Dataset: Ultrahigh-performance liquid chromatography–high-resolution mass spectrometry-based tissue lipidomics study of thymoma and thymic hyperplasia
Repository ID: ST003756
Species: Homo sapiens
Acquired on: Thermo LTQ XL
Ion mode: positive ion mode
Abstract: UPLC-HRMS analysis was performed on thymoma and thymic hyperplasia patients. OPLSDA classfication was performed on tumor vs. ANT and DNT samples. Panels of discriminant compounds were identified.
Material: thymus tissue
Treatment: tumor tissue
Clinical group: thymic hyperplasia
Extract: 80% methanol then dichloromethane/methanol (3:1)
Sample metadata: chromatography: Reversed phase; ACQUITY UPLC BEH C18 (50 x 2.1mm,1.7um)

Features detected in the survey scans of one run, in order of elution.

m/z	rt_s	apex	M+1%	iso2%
198.148	890	1.8e4	-	-
885.661	890	1.6e4	51	-
844.677	890	1.3e4	-	-
853.652	890	9.9e3	-	-
1005.951	890	9.0e3	-	-
384.381	890	7.6e3	-	-
883.671	890	7.0e3	-	-
712.570	890	7.0e3	-	-
644.594	891	3.2e4	45	-
604.601	891	1.6e4	31	-
1027.935	891	1.2e4	75	-
203.928	891	9.7e3	-	-
896.712	891	8.3e3	-	-
894.694	891	6.4e3	74	-
918.754	891	6.0e3	-	-
917.726	891	5.7e3	-	-
962.764	891	5.6e3	-	-
905.667	891	4.8e3	-	-
816.733	892	1.7e4	-	-
667.670	892	1.0e4	-	-
800.062	892	6.7e3	-	-
385.363	892	6.6e3	-	-
427.326	892	6.5e3	-	-
885.680	892	6.4e3	-	-
660.567	892	6.2e3	-	-
846.681	892	5.9e3	-	-
768.634	892	5.4e3	-	-
900.655	892	5.3e3	-	-
936.751	892	4.9e3	-	-
942.686	892	4.7e3	-	-
204.179	892	4.7e3	-	-
815.740	893	3.8e4	53	-
630.617	893	2.6e4	37	-
703.526	893	1.2e4	-	-
687.553	893	1.2e4	-	-
734.629	894	3.7e4	51	-
656.581	894	2.8e4	27	-
1053.951	894	2.7e4	60	24
693.685	894	2.5e4	40	-
907.697	894	1.2e4	-	-
1031.967	894	1.2e4	90	-
686.583	894	1.2e4	51	-
815.601	894	9.1e3	-	-
772.272	894	9.1e3	-	-
819.710	894	7.6e3	-	-
783.653	894	5.7e3	-	-
168.123	894	5.7e3	-	-
679.599	894	5.1e3	-	-
593.596	894	4.7e3	-	-
738.623	894	1.6e4	-	-
736.645	894	1.3e4	51	-
899.651	894	8.5e3	-	-
273.494	894	7.5e3	-	-
894.737	894	7.4e3	-	-
124.039	894	7.0e3	-	-
815.602	894	5.2e3	-	-
848.696	895	9.5e3	-	-
884.731	895	7.7e3	-	-
773.273	895	7.7e3	-	-
760.644	895	5.7e3	-	-
239.147	895	5.6e3	-	-
537.534	895	5.3e3	-	-
964.898	896	7.7e3	-	-
966.388	896	6.3e3	-	-
828.646	896	5.8e3	-	-
284.295	896	5.1e3	-	-
893.726	896	5.0e3	-	-
117.102	896	4.8e3	-	-
780.669	897	1.3e4	59	-
870.692	897	1.1e4	78	-
754.654	897	7.4e3	-	-
713.569	897	7.2e3	-	-
762.660	897	5.6e3	-	-
896.754	897	5.0e3	-	-
802.630	898	1.8e4	49	-
338.332	898	1.6e4	34	-
823.684	898	5.4e3	-	-
922.769	899	2.8e4	-	-
910.746	899	1.4e4	-	-
924.775	899	6.0e3	-	-
741.642	899	5.7e3	-	-
906.727	899	5.6e3	-	-
600.518	899	5.0e3	-	-
812.697	900	5.0e4	-	-
536.575	900	2.4e4	33	-
144.102	900	1.8e4	-	-
906.257	900	1.6e4	67	57
949.787	900	1.5e4	-	-
384.365	900	1.2e4	-	-
927.727	900	9.5e3	61	-
768.670	900	8.7e3	-	-
429.508	900	7.4e3	-	-
943.698	900	7.4e3	73	-
195.123	900	6.6e3	-	-
1002.866	900	6.3e3	-	-
383.336	900	6.1e3	-	-
712.607	900	5.4e3	-	-
821.669	900	4.9e3	-	-
296.259	900	4.8e3	-	-
384.338	901	2.5e4	-	-
620.632	901	2.4e4	52	-
794.686	901	1.9e4	63	-
251.144	901	1.0e4	-	-
951.727	901	7.1e3	-	-
816.742	901	6.9e3	-	-
635.500	901	4.5e3	-	-
598.576	902	1.8e4	-	-
912.732	902	1.6e4	-	-
338.327	902	8.7e3	-	-
624.627	902	8.0e3	-	-
834.678	902	6.9e3	83	-
166.086	902	6.8e3	-	-
831.722	902	6.4e3	-	-
800.052	902	6.3e3	-	-
768.633	902	4.8e3	-	-
250.972	902	4.5e3	-	-
948.784	903	3.4e4	-	-
923.772	903	1.8e4	-	-
200.015	903	1.2e4	-	-
874.651	903	1.1e4	56	-
850.712	903	9.6e3	59	-
953.740	903	8.2e3	-	-
897.713	903	5.3e3	-	-
630.752	903	4.9e3	-	-
878.743	904	1.9e4	-	-
923.692	904	6.9e3	71	-
209.154	904	4.8e3	-	-
813.707	904	4.6e3	-	-
635.643	904	4.6e3	-	-
818.719	905	2.3e4	35	-
876.727	905	1.4e4	60	-
663.454	905	8.9e3	-	-
111.055	905	4.7e3	-	-
975.804	905	4.6e3	-	-
897.758	905	4.4e3	-	-
384.374	906	1.1e4	-	-
881.763	906	6.0e3	-	-
849.699	906	5.4e3	-	-
630.417	906	4.8e3	-	-
799.640	906	4.8e3	-	-
945.767	906	4.5e3	-	-
250.956	907	1.2e4	-	-
938.747	907	8.6e3	-	-
908.700	907	6.6e3	-	-
852.729	907	5.9e3	-	-
933.793	908	3.2e4	-	-
909.713	908	3.1e4	-	-
830.699	908	1.7e4	61	-
879.747	908	1.2e4	-	-
822.680	908	1.1e4	-	-
565.565	908	9.9e3	-	-
820.700	908	8.0e3	-	-
658.608	908	7.8e3	-	-
213.005	908	7.3e3	-	-
773.272	908	6.4e3	-	-
115.086	908	5.4e3	-	-
668.655	908	5.4e3	-	-
174.112	908	5.3e3	-	-
824.697	908	5.0e3	-	-
770.650	908	4.5e3	-	-
176.092	908	4.5e3	-	-
856.714	909	2.7e4	54	-
892.724	909	6.4e3	-	-
123.091	909	5.0e3	-	-
969.715	909	4.6e3	-	-
911.730	910	2.1e4	-	-
926.691	910	1.2e4	-	-
951.703	910	1.2e4	58	-
384.367	910	1.1e4	-	-
662.643	910	9.2e3	47	-
880.728	910	6.4e3	-	-
664.456	910	5.7e3	-	-
957.792	910	5.6e3	-	-
172.064	910	5.0e3	-	-
865.688	910	4.9e3	-	-
186.149	910	4.9e3	-	-
846.680	910	4.5e3	-	-
804.682	911	9.5e3	-	-
959.808	911	8.1e3	-	-
121.120	911	7.7e3	-	-
954.725	911	5.5e3	-	-
853.728	911	5.4e3	-	-
265.144	911	5.3e3	-	-
1071.326	911	4.9e3	-	-
961.824	911	4.6e3	-	-
817.715	911	3.0e4	-	-
384.336	911	2.4e4	22	-
944.753	911	1.2e4	-	-
596.596	911	7.9e3	-	-
786.650	911	6.3e3	-	-
926.721	911	5.3e3	-	-
721.560	911	5.1e3	-	-
786.636	912	9.2e3	72	-
893.733	912	7.2e3	63	-
116.081	912	6.0e3	-	-
630.751	912	5.7e3	-	-
615.742	912	5.5e3	-	-
645.426	912	4.5e3	-	-
935.729	913	2.6e4	42	-
860.732	913	1.3e4	-	-
